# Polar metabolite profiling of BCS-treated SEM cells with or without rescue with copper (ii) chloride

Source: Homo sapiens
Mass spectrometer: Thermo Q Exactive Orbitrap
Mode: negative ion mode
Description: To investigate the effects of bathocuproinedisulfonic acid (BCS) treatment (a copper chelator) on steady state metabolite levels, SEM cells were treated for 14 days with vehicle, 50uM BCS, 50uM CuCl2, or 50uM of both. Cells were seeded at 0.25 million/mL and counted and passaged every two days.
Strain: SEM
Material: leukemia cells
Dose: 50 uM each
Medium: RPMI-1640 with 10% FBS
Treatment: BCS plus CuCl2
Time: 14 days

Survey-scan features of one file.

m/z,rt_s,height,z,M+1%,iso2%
245.971,3,2.4e5,-,-,-
137.941,16,1.2e6,1,4,-
184.938,17,1.8e5,-,-,-
139.938,23,1.6e5,-,-,-
121.029,42,1.1e6,-,-,-
166.054,60,1.7e6,-,-,-
135.945,71,2.0e6,-,-,-
121.029,71,1.1e6,-,-,-
143.108,72,1.2e6,-,-,-
166.054,85,1.7e6,-,-,-
121.029,98,9.9e5,-,-,-
865.510,101,5.6e5,1,54,-
819.523,101,4.8e5,1,55,-
821.536,101,2.5e5,-,-,-
484.305,103,1.9e6,1,24,-
534.302,103,5.3e5,1,32,-
647.250,103,1.9e5,1,40,-
619.219,103,1.8e5,1,34,-
675.284,103,1.2e5,1,35,-
747.521,103,1.2e6,-,-,-
465.305,103,3.4e5,-,-,-
773.540,103,3.1e5,-,-,-
456.274,103,2.8e5,-,-,-
409.263,103,1.6e5,-,-,-
126.905,103,1.2e5,-,-,-
594.381,103,1.1e5,-,-,-
473.283,104,4.0e5,1,37,-
464.248,104,2.7e5,1,44,-
883.541,104,2.1e6,1,55,-
911.570,104,1.0e6,1,56,-
909.554,104,6.8e5,1,61,-
775.555,104,6.3e5,-,-,-
810.534,104,6.0e5,-,-,-
98.398,104,4.4e5,-,-,-
187.098,104,3.7e5,-,-,-
417.769,104,2.2e5,-,-,-
907.538,104,2.1e5,-,-,-
416.762,104,2.0e5,-,-,-
318.980,104,1.9e5,-,-,-
367.358,104,1.6e5,-,-,-
668.284,104,1.6e5,-,-,-
365.237,104,1.4e5,-,-,-
626.274,106,8.1e5,-,-,-
863.572,106,1.7e6,1,53,16
265.148,106,1.5e6,-,-,-
861.557,106,1.5e6,1,60,-
760.520,106,1.4e6,1,33,-
786.535,106,1.1e6,1,52,-
812.549,106,9.1e5,1,58,-
735.176,106,8.5e5,-,-,-
434.309,106,8.1e5,-,-,-
749.194,106,8.0e5,-,-,-
328.286,106,6.9e5,-,-,-
268.983,106,6.5e5,-,-,-
776.562,106,5.1e5,-,-,-
857.525,106,4.8e5,-,-,-
859.540,106,3.6e5,-,-,-
833.522,106,3.2e5,-,-,-
87.619,106,2.6e5,-,-,-
463.265,106,2.1e5,-,-,-
323.168,106,1.7e5,-,-,-
312.291,107,1.7e6,1,23,-
282.280,107,6.8e5,-,-,-
766.546,107,1.7e6,-,-,-
748.532,107,9.4e5,-,-,-
750.550,107,8.6e5,1,46,-
764.530,107,7.3e5,-,-,-
722.516,107,7.1e5,-,-,-
768.557,107,4.2e5,-,-,-
326.270,107,2.5e5,-,-,-
281.249,108,1.6e6,-,-,-
269.248,108,1.1e6,-,-,-
279.233,108,3.3e5,-,-,-
422.773,109,9.0e5,-,-,-
746.517,109,8.2e5,-,-,-
742.542,109,6.9e5,-,-,-
506.978,109,5.0e5,-,-,-
427.253,109,4.6e5,-,-,-
256.028,109,4.3e5,-,-,-
375.449,109,3.8e5,-,-,-
235.170,109,3.0e5,-,-,-
365.990,110,1.2e6,-,-,-
224.002,110,2.1e6,-,-,-
265.029,110,1.9e6,-,-,-
168.966,110,1.6e6,-,-,-
227.202,110,1.6e6,-,-,-
151.981,110,1.4e6,-,-,-
123.999,110,1.2e6,-,-,-
105.751,110,1.1e6,-,-,-
337.012,110,1.1e6,-,-,-
94.753,110,9.8e5,-,-,-
870.593,110,9.5e5,-,-,-
179.017,110,9.1e5,-,-,-
366.982,110,9.0e5,-,-,-
305.019,110,7.5e5,-,-,-
241.217,110,7.4e5,-,-,-
290.990,110,6.9e5,-,-,-
774.549,110,6.6e5,-,-,-
257.990,110,6.3e5,-,-,-
393.769,110,5.7e5,-,-,-
289.980,110,4.0e5,-,-,-
382.615,110,3.5e5,-,-,-
269.212,110,3.0e5,-,-,-
447.135,111,1.7e6,1,26,-
336.328,111,1.3e6,-,-,-
420.033,111,9.8e5,-,-,-
378.803,111,9.5e5,-,-,-
422.757,111,9.3e5,-,-,-
297.243,111,4.5e5,-,-,-
94.114,112,1.9e6,-,-,-
423.228,112,1.5e6,-,-,-
185.969,112,1.5e6,-,-,-
212.002,112,1.3e6,-,-,-
815.032,112,1.2e6,-,-,-
793.548,112,1.2e6,-,-,-
382.999,112,1.1e6,-,-,-
334.002,112,9.2e5,-,-,-
878.978,112,8.8e5,-,-,-
210.041,112,8.6e5,-,-,-
744.558,112,8.5e5,-,-,-
767.548,112,7.6e5,-,-,-
135.986,112,7.2e5,-,-,-
363.978,112,6.7e5,-,-,-
108.003,112,6.3e5,-,-,-
225.010,112,5.7e5,-,-,-
289.024,112,5.7e5,-,-,-
842.562,112,5.0e5,-,-,-
485.992,112,4.4e5,-,-,-
214.000,112,3.8e5,-,-,-
288.016,112,3.6e5,-,-,-
426.991,113,1.3e6,-,-,-
227.997,113,4.1e5,-,-,-
798.254,113,1.9e6,1,40,-
818.560,113,1.2e6,1,58,-
122.991,113,7.7e5,-,-,-
310.174,113,5.2e5,-,-,-
261.995,113,5.2e5,-,-,-
248.973,113,5.0e5,-,-,-
233.155,113,4.6e5,-,-,-
418.804,113,4.2e5,-,-,-
316.011,113,3.7e5,-,-,-
698.563,113,3.6e5,-,-,-
239.129,114,6.6e5,-,-,-
848.609,115,1.8e6,-,-,-
239.060,115,1.3e6,-,-,-
339.254,115,9.5e5,1,20,-
318.998,115,8.5e5,-,-,-
868.577,115,8.0e5,-,-,-
269.139,115,7.8e5,-,-,-
193.008,115,6.0e5,-,-,-
314.185,115,5.0e5,-,-,-
794.557,115,4.7e5,-,-,-
894.592,115,4.6e5,-,-,-
745.561,115,4.5e5,-,-,-
386.074,115,3.9e5,-,-,-
307.191,115,3.3e5,-,-,-
554.290,115,3.2e5,-,-,-
271.228,115,2.2e5,-,-,-
393.022,116,1.8e6,1,26,-
299.202,116,1.5e6,-,-,-
301.218,116,5.6e5,-,-,-
354.102,116,3.7e5,-,-,-
792.544,116,2.2e6,-,-,-
456.972,116,1.6e6,-,-,-
313.181,116,1.2e6,-,-,-
223.028,116,9.0e5,-,-,-
251.483,116,8.1e5,2,18,-
551.957,116,7.6e5,-,-,-
352.981,116,7.2e5,-,-,-
822.583,116,6.7e5,-,-,-
205.160,116,6.5e5,-,-,-
458.969,116,6.5e5,-,-,-
332.974,116,5.5e5,-,-,-
844.578,116,4.8e5,-,-,-
273.478,116,4.2e5,-,-,-
892.575,116,4.1e5,-,-,-
277.145,116,2.9e5,-,-,-
834.590,116,2.5e5,-,-,-
640.905,116,2.4e5,-,-,-
673.485,116,2.1e5,-,-,-
402.021,116,1.8e5,-,-,-
349.978,117,1.2e6,-,-,-
311.223,117,3.2e5,-,-,-
307.155,117,3.0e5,-,-,-
185.155,118,8.2e5,-,-,-
764.570,118,7.5e5,-,-,-
220.179,118,5.3e5,-,-,-
223.134,118,4.5e5,-,-,-
503.973,118,3.9e5,1,24,69
505.186,118,3.5e5,-,-,-
321.208,118,3.5e5,-,-,-
251.165,118,3.3e5,-,-,-
616.474,118,3.2e5,-,-,-
300.045,118,2.8e5,-,-,-
806.596,118,2.8e5,-,-,-
356.119,118,2.8e5,-,-,-
315.255,118,2.6e5,-,-,-
422.012,118,2.4e5,-,-,-
321.171,118,2.3e5,-,-,-
325.166,118,1.6e5,-,-,-
